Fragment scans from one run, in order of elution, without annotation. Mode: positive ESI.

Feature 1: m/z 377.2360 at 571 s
# MZ,I
73.068,36
119.050,30
119.090,45
132.081,27
139.047,50
139.114,27
141.098,96
143.061,27
162.107,28
165.160,28
171.139,45
173.092,32
178.089,41
203.111,43
206.150,39
232.092,34
258.183,31
266.135,28
271.134,31
290.290,28
294.999,45
295.008,35
295.156,32
295.184,31
296.044,28
302.118,49
315.255,28
317.212,39
319.115,31
319.200,100
336.203,45
337.180,92
337.232,28
358.035,28
359.273,89
360.221,45

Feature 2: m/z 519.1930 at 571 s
# MZ,I
113.092,38
130.037,32
194.164,31
207.095,43
209.078,51
225.059,31
232.125,34
244.154,40
249.174,32
253.116,34
258.124,37
261.105,89
271.142,38
306.194,35
332.163,52
337.202,37
351.123,31
351.134,66
369.163,100
372.151,88
376.698,82
404.143,45
409.941,38
427.131,63
433.157,80
434.198,35
437.169,45
442.383,38
444.125,32
447.309,37
455.319,45
463.178,32
473.234,46
479.268,34
489.246,37
499.282,35

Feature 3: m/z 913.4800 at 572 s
# MZ,I
175.075,3
291.198,4
315.112,4
319.241,11
328.203,3
337.228,7
346.197,3
359.245,8
527.182,3
532.654,3
589.201,5
590.969,4
609.330,4
638.279,13
647.355,29
682.435,4
710.166,5
711.965,4
714.792,5
715.872,7
733.395,4
748.304,4
771.302,5
785.508,3
795.287,3
832.375,3
867.962,4
873.378,4
884.239,4
904.208,5
904.979,3
905.404,4
913.477,100

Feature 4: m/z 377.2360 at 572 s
# MZ,I
73.065,46
95.086,33
151.015,43
155.087,51
157.044,41
163.118,75
173.080,41
180.034,46
187.115,36
195.098,52
221.102,44
231.089,39
231.130,49
233.119,39
235.178,61
237.128,87
251.090,85
258.024,49
289.131,67
295.103,44
296.167,41
296.181,39
296.217,49
296.838,66
319.224,100
333.201,36
333.283,49
334.136,74
337.210,44
347.137,39
347.184,34
348.201,36
359.253,39
359.289,41
360.258,39
360.320,36

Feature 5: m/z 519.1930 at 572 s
# MZ,I
149.087,34
160.075,31
181.091,30
207.141,36
233.083,43
237.073,36
241.116,31
247.207,28
249.117,28
252.163,54
257.029,67
266.159,31
275.089,31
279.194,43
283.824,28
304.232,28
333.092,49
333.150,34
351.124,42
360.156,30
393.104,28
398.134,28
404.150,88
405.187,30
457.344,32
459.176,28
459.271,31
463.270,45
464.177,32
469.334,28
479.245,68
501.256,30
501.280,35
501.319,65
508.056,28
519.187,100

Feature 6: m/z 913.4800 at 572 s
# MZ,I
117.093,3
160.069,2
289.142,6
341.104,8
350.130,2
359.225,2
425.277,4
452.197,2
484.254,5
487.288,3
633.317,4
635.322,4
684.372,12
687.047,3
742.396,5
757.072,3
797.373,3
810.337,5
816.229,2
823.339,3
830.106,2
846.109,3
851.319,3
868.210,3
869.261,5
872.956,4
882.445,3
886.143,3
889.066,5
890.440,4
896.389,3
897.535,2
908.692,3
913.483,100

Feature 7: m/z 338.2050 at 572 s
# MZ,I
83.086,40
94.040,42
131.061,44
135.117,62
138.065,86
143.000,40
151.036,36
153.077,54
154.994,40
155.870,96
157.181,36
161.117,100
165.093,36
166.103,50
174.884,36
186.130,42
192.070,38
214.920,36
225.106,46
235.080,38
240.083,46
247.097,42
255.139,48
280.191,46
280.204,42
297.221,38
297.233,42
297.267,54
305.089,82
312.036,40
333.182,98

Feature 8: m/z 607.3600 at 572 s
# MZ,I
147.090,37
161.123,24
184.068,12
195.142,18
216.037,12
229.052,14
237.155,23
263.102,13
289.004,33
318.088,13
326.196,13
327.843,19
328.297,13
333.153,13
340.837,13
365.064,20
402.765,16
411.225,20
421.135,31
423.212,31
459.264,16
463.204,26
464.202,18
466.163,21
483.351,14
484.451,16
513.047,21
518.779,16
534.140,14
544.189,14
547.162,13
551.179,21
568.185,25
571.303,21
590.207,13
607.362,100

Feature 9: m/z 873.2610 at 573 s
# MZ,I
71.969,4
128.997,3
133.082,3
202.057,3
437.111,4
450.357,6
464.236,4
478.880,17
544.989,4
550.227,9
581.926,5
630.311,3
647.817,4
669.336,3
691.355,4
698.933,4
705.330,4
719.260,4
724.943,3
726.397,3
730.128,5
733.895,4
736.880,6
745.326,3
755.367,4
765.083,3
776.363,8
788.108,14
789.495,4
810.316,3
841.455,4
854.635,4
855.482,3
857.260,4
857.381,5
873.258,100

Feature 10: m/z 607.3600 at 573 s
# MZ,I
144.074,23
160.079,22
160.991,27
164.042,23
295.133,100
296.167,27
316.060,52
330.105,23
340.191,22
357.167,27
364.165,22
366.168,30
385.212,23
413.327,29
426.286,25
435.281,22
464.271,26
468.928,26
486.914,35
487.249,28
496.731,27
503.378,29
504.186,30
510.169,26
513.754,32
523.185,27
523.205,23
545.417,26
548.436,30
551.217,38
561.296,22
566.954,22
567.269,27
578.881,23
580.314,28
589.400,66

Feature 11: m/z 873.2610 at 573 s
# MZ,I
105.038,2
207.066,5
290.145,2
335.120,2
339.159,2
440.718,2
531.265,2
568.248,3
577.171,2
596.348,2
608.349,2
621.960,2
627.222,2
673.442,3
679.823,2
686.273,2
688.987,2
739.384,4
748.084,2
755.249,2
778.335,2
788.423,13
789.394,3
790.839,2
792.381,2
793.004,3
805.894,3
819.469,3
828.915,2
829.707,2
836.096,2
855.482,2
856.482,3
860.123,2
869.886,2
873.256,100

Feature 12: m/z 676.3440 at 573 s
# MZ,I
108.060,6
135.078,3
146.094,3
163.102,4
243.055,4
287.155,3
320.045,4
321.235,3
334.219,4
337.167,4
363.140,5
391.111,4
435.197,5
445.264,4
454.960,5
479.137,4
481.286,4
489.227,5
511.909,4
538.254,5
549.065,5
559.093,4
565.220,4
567.276,4
572.576,8
574.554,4
589.403,7
618.230,4
619.264,4
620.764,4
635.968,4
636.975,4
641.338,9
646.372,4
660.183,4
676.344,100

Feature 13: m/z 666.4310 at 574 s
# MZ,I
129.057,20
160.070,16
223.092,22
285.177,25
311.110,23
327.213,16
333.171,18
336.149,34
337.239,16
345.048,25
357.190,28
364.191,16
364.342,26
366.425,20
375.173,16
378.138,22
388.172,100
407.240,18
410.222,34
428.719,16
430.905,20
440.945,19
441.363,16
453.684,23
464.139,16
494.921,45
523.237,17
532.501,17
536.362,20
543.922,24
563.208,17
578.457,60
603.316,27
605.268,16
607.395,36
621.406,16

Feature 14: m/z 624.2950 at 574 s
# MZ,I
110.032,17
125.087,17
173.141,38
193.135,22
213.122,17
220.086,21
247.152,27
249.170,19
251.104,21
271.048,22
292.141,21
311.084,22
319.237,28
323.119,23
328.966,21
343.142,26
348.154,22
351.140,23
363.201,26
373.248,29
380.283,26
386.071,21
437.256,30
443.658,100
446.179,22
454.285,23
464.329,19
468.949,25
483.237,21
495.104,22
527.321,18
546.844,20
548.330,34
566.045,21
567.067,46
586.302,19

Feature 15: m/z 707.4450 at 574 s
# MZ,I
160.073,64
160.080,72
186.151,50
331.158,64
334.163,50
345.153,78
364.071,50
374.148,58
410.140,61
419.276,67
443.252,100
454.366,69
462.975,50
525.090,53
527.310,64
532.394,67
561.240,50
573.691,56
577.399,61
589.328,50
591.219,67
595.330,67
627.807,72
640.399,92
656.177,58
662.284,67
663.068,56
663.424,56
664.285,50
667.340,53
670.483,75
677.290,56
684.497,67
691.312,56

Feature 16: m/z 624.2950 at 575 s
# MZ,I
112.116,26
129.073,31
133.072,40
155.070,20
160.075,25
177.939,22
192.975,38
201.153,28
240.869,37
241.082,21
254.178,22
254.936,19
261.300,19
293.140,21
296.998,24
298.215,20
354.175,34
355.224,46
396.144,26
399.147,21
409.209,97
426.195,23
434.220,20
461.131,22
468.350,20
474.186,26
507.531,26
522.535,20
523.234,20
527.184,19
531.956,59
565.254,22
565.356,33
571.283,21
616.477,25
624.288,100

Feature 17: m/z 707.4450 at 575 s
# MZ,I
172.024,7
186.150,5
219.184,6
248.996,5
250.913,7
283.836,5
286.118,5
293.208,8
299.226,6
357.291,8
359.180,5
367.055,6
379.231,5
383.197,5
395.273,5
409.212,7
410.136,5
421.236,6
423.942,5
439.184,6
473.167,6
506.242,8
513.206,5
549.218,7
550.800,5
573.856,5
598.291,5
602.322,6
611.091,8
629.785,5
636.068,6
648.325,7
665.062,5
676.416,6
691.465,6
707.446,100

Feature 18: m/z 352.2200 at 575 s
# MZ,I
109.070,7
110.044,5
136.084,5
137.996,5
140.108,11
141.100,6
149.929,7
154.090,100
155.094,6
169.084,66
178.097,7
179.101,4
181.158,13
197.083,23
206.136,6
208.894,7
209.102,8
213.122,9
222.186,5
224.101,5
236.161,5
237.154,5
237.168,8
250.178,7
252.104,4
259.215,9
259.246,4
271.246,5
296.167,6
303.119,6
306.119,6
306.244,39
307.242,9
311.141,5
334.238,22
335.237,14

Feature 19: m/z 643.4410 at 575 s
# MZ,I
89.056,19
89.063,26
89.071,59
89.891,14
101.060,26
103.067,23
117.090,12
133.084,100
133.092,44
133.098,13
139.152,12
152.073,22
177.108,19
177.118,16
178.117,14
236.148,27
239.152,12
301.200,15
351.220,13
356.106,15
378.339,24
412.200,41
416.052,13
437.225,17
445.183,13
465.772,19
494.264,13
514.306,12
519.222,16
558.283,17
581.318,13
584.434,15
584.571,19
594.280,17
597.823,14
603.100,13

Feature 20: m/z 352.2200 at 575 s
# MZ,I
81.073,25
85.087,27
95.088,23
97.098,14
108.090,13
109.065,14
119.114,12
132.010,14
133.105,25
139.037,15
139.117,13
149.137,15
154.073,13
154.083,100
154.092,64
169.074,19
169.087,94
169.094,33
186.009,14
191.108,13
197.073,20
198.082,12
220.178,13
226.200,18
232.178,16
236.170,21
239.033,15
264.093,28
266.176,22
287.099,13
296.184,21
306.249,85
307.246,39
307.259,15
322.145,13
334.242,13

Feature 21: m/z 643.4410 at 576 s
# MZ,I
89.060,37
89.068,74
102.069,20
133.086,100
133.096,49
141.158,14
160.079,21
177.112,46
181.123,20
195.150,28
199.090,73
199.123,14
208.076,13
229.212,15
265.165,13
317.110,18
354.134,22
355.185,17
361.199,19
400.000,19
411.175,26
423.200,50
484.337,15
491.229,17
496.287,20
497.428,17
522.238,15
541.176,16
547.302,17
587.289,17
597.261,20
600.881,23
608.369,17
614.431,34
627.371,17
643.441,19

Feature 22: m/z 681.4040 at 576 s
# MZ,I
149.966,75
221.147,100
245.172,36
275.192,32
283.145,38
299.157,36
303.245,48
359.220,36
363.294,36
388.121,32
388.265,36
393.684,34
399.253,34
405.280,41
408.231,39
421.227,52
436.285,43
440.243,32
453.363,36
482.194,32
495.860,52
520.188,38
537.327,48
555.263,36
557.224,32
564.256,59
566.240,36
573.326,45
599.128,38
619.334,36
635.289,36
647.187,38
652.426,62
655.999,34

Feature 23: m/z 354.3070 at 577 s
# MZ,I
55.053,28
91.053,46
95.082,37
95.087,82
107.086,46
107.090,21
109.104,71
111.080,43
111.119,53
119.085,38
121.103,40
132.110,29
133.103,66
146.078,23
148.122,25
152.885,21
161.137,38
165.162,20
189.128,39
203.177,22
211.114,28
213.055,22
217.123,27
217.131,30
223.086,25
224.091,26
237.130,21
249.164,23
254.867,100
263.138,20
267.118,20
272.030,21
272.886,36
282.106,45
295.304,21
350.044,26

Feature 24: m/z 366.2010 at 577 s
# MZ,I
81.071,37
81.079,30
99.081,42
107.962,39
112.114,45
123.086,67
124.935,31
125.140,100
127.113,28
137.055,28
149.122,46
162.128,36
165.057,55
168.073,51
176.165,69
192.085,31
221.039,63
221.048,30
236.146,31
237.179,30
241.076,36
243.056,30
244.090,28
254.162,33
254.206,36
267.205,49
273.908,37
279.116,30
285.081,33
290.248,33
302.269,46
325.169,60
325.216,34
325.230,51
331.225,37
345.106,34

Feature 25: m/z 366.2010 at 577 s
# MZ,I
84.054,29
98.986,49
113.065,87
121.072,75
123.110,28
124.997,31
128.063,50
132.105,29
133.102,26
136.046,32
146.065,31
146.969,29
147.122,37
157.082,35
158.061,97
162.943,28
174.114,44
179.106,57
185.012,29
189.173,34
191.073,31
193.011,31
195.103,41
199.108,28
201.158,29
210.103,35
222.065,28
239.132,31
245.102,32
264.102,43
279.182,29
306.222,40
308.233,72
325.214,60
338.252,100
355.905,28

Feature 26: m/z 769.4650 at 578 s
# MZ,I
137.101,1
160.078,3
248.066,1
310.205,2
334.278,2
337.109,1
408.238,1
425.148,2
441.218,2
456.197,1
458.042,2
485.477,1
542.311,4
547.003,1
564.346,1
567.281,2
571.961,1
575.308,2
578.271,1
583.213,2
606.332,2
608.753,2
609.439,2
620.190,2
631.338,1
649.506,2
651.062,1
700.552,1
715.646,2
722.956,2
726.219,2
726.439,1
729.203,2
740.412,2
755.143,1
769.466,100

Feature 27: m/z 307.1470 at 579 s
# MZ,I
58.079,75
67.054,35
89.060,49
92.029,49
99.081,40
111.076,37
114.965,37
117.041,100
121.102,68
123.082,91
127.065,44
129.964,81
132.065,53
133.103,42
141.055,40
141.070,33
145.106,63
146.106,96
147.119,67
149.132,35
156.890,68
168.085,35
173.132,33
175.156,35
177.170,44
184.886,65
208.099,60
209.986,42
216.076,44
222.121,40
225.164,60
231.215,35
236.139,35
257.219,44
261.194,35
307.146,67

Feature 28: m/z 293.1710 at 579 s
# MZ,I
77.039,31
81.072,51
91.051,17
91.062,81
93.069,17
107.083,19
112.038,26
119.090,25
123.117,29
125.023,37
137.126,19
140.055,40
140.085,17
142.061,17
148.041,25
149.040,17
153.038,19
155.036,29
155.057,17
156.082,24
157.107,26
163.054,100
180.099,24
181.018,22
182.101,33
191.089,17
207.111,19
209.115,23
212.969,21
222.130,19
225.046,29
249.139,21
251.068,17
252.177,24
279.129,57

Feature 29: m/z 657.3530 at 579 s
# MZ,I
101.062,21
145.099,25
159.064,20
160.079,58
163.077,24
233.174,21
236.127,20
258.188,21
320.165,18
328.123,19
338.138,21
344.245,40
375.212,19
427.232,19
442.094,18
449.159,20
450.901,25
454.665,52
464.985,18
481.252,24
482.572,18
483.231,18
490.792,29
498.229,24
573.029,20
579.157,20
580.178,23
580.294,24
581.260,27
585.449,20
595.219,20
598.207,26
610.258,100
625.671,25
630.371,25
652.103,41

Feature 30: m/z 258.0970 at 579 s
# MZ,I
69.070,19
95.094,49
110.975,32
117.068,19
132.088,22
133.069,18
135.062,19
135.970,23
147.970,21
158.107,26
161.112,21
173.104,35
190.071,29
190.145,26
199.107,37
199.121,18
201.130,20
202.065,18
202.083,21
205.098,20
212.054,20
214.110,22
215.097,30
217.047,26
227.067,18
230.111,18
241.129,67
243.109,30
244.077,19
255.178,33
256.115,100

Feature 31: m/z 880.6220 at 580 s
# MZ,I
85.107,2
89.061,5
128.049,2
132.837,2
133.085,15
133.092,5
141.165,3
175.096,2
177.110,4
205.148,2
221.140,6
251.013,2
263.150,3
265.166,8
265.177,7
268.108,2
309.189,3
353.206,3
441.261,4
442.284,2
447.192,3
518.791,2
530.323,2
554.156,4
555.297,2
625.445,5
637.476,2
716.329,2
721.695,3
724.453,3
747.183,2
773.354,4
819.559,2
863.585,9
863.610,7
880.626,100

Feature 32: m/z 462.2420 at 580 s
# MZ,I
102.067,57
123.079,40
133.084,36
133.094,69
146.102,71
159.120,52
182.159,34
201.088,38
209.050,36
209.186,43
211.113,36
235.116,78
265.159,57
270.195,38
279.112,43
279.172,57
283.137,40
289.132,45
305.012,41
305.250,40
315.157,41
317.224,50
320.177,47
328.163,64
345.170,67
347.162,36
369.251,45
374.303,83
376.300,55
390.151,41
392.753,100
405.135,47
418.239,36
418.316,36
421.247,45
444.141,40

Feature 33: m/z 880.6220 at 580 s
# MZ,I
89.060,4
99.123,2
117.087,5
133.086,16
141.169,3
177.114,15
177.127,3
192.065,3
265.166,4
273.247,4
309.197,2
353.216,4
455.284,3
460.307,2
479.183,3
488.330,2
493.380,4
511.397,3
538.302,2
547.335,2
581.539,2
601.206,3
610.693,4
617.387,2
637.298,2
656.305,2
724.443,3
782.241,2
790.006,2
845.331,2
863.586,7
863.607,19
864.582,3
864.608,12
872.817,3
880.621,100

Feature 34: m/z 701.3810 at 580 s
# MZ,I
99.077,2
122.087,2
151.072,1
234.128,2
262.124,2
281.226,1
293.196,2
332.212,2
370.970,2
373.193,2
382.123,1
383.205,3
383.230,1
384.208,2
386.158,2
399.173,1
401.048,1
443.249,2
444.172,1
452.147,2
498.807,2
533.279,2
550.269,3
554.179,2
577.952,3
616.215,2
623.364,2
660.259,3
660.401,2
681.723,3
682.401,2
683.556,2
687.623,2
689.246,2
690.394,2
701.390,100

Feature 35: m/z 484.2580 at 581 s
# MZ,I
101.061,35
119.089,47
126.982,34
133.084,80
133.094,31
136.088,39
155.103,31
162.042,65
186.985,67
189.057,71
207.059,31
207.073,34
213.891,31
217.042,35
223.034,30
241.137,30
283.081,48
283.093,100
291.115,49
297.099,36
299.121,66
309.140,59
312.111,76
317.094,40
317.206,34
319.092,30
325.057,43
338.704,39
357.167,78
368.255,32
383.198,81
440.258,34
445.184,58
455.287,35
456.196,63
467.513,31

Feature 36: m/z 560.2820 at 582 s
# MZ,I
208.031,3
212.007,9
236.064,7
238.061,3
240.039,23
245.066,6
264.093,14
266.093,4
268.070,48
273.099,10
292.125,7
296.101,80
297.103,6
301.128,5
324.132,100
325.135,6
352.164,82
352.666,31
353.167,6
380.194,28
380.697,14

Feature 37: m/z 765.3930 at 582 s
# MZ,I
289.103,92
303.113,3
303.126,5
331.110,8
331.123,5
383.205,5
405.186,100
406.189,17
618.245,4
691.322,13
765.401,11

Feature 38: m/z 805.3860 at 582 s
# MZ,I
445.178,5
611.238,16
643.300,100
644.305,26
685.311,39
686.315,12

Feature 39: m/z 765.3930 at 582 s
# MZ,I
289.102,98
290.106,9
303.112,4
331.111,10
383.208,4
405.186,100
406.191,11
765.395,5

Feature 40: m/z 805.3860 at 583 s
# MZ,I
445.178,5
453.151,3
611.237,18
643.299,100
644.304,26
657.327,4
685.310,36
686.317,13

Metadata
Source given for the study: cover crops
Preparation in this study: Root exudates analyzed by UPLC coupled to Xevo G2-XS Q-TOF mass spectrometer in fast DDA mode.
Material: root exudate
Project: CoverCrop RootExudates LCMS/MS DDA
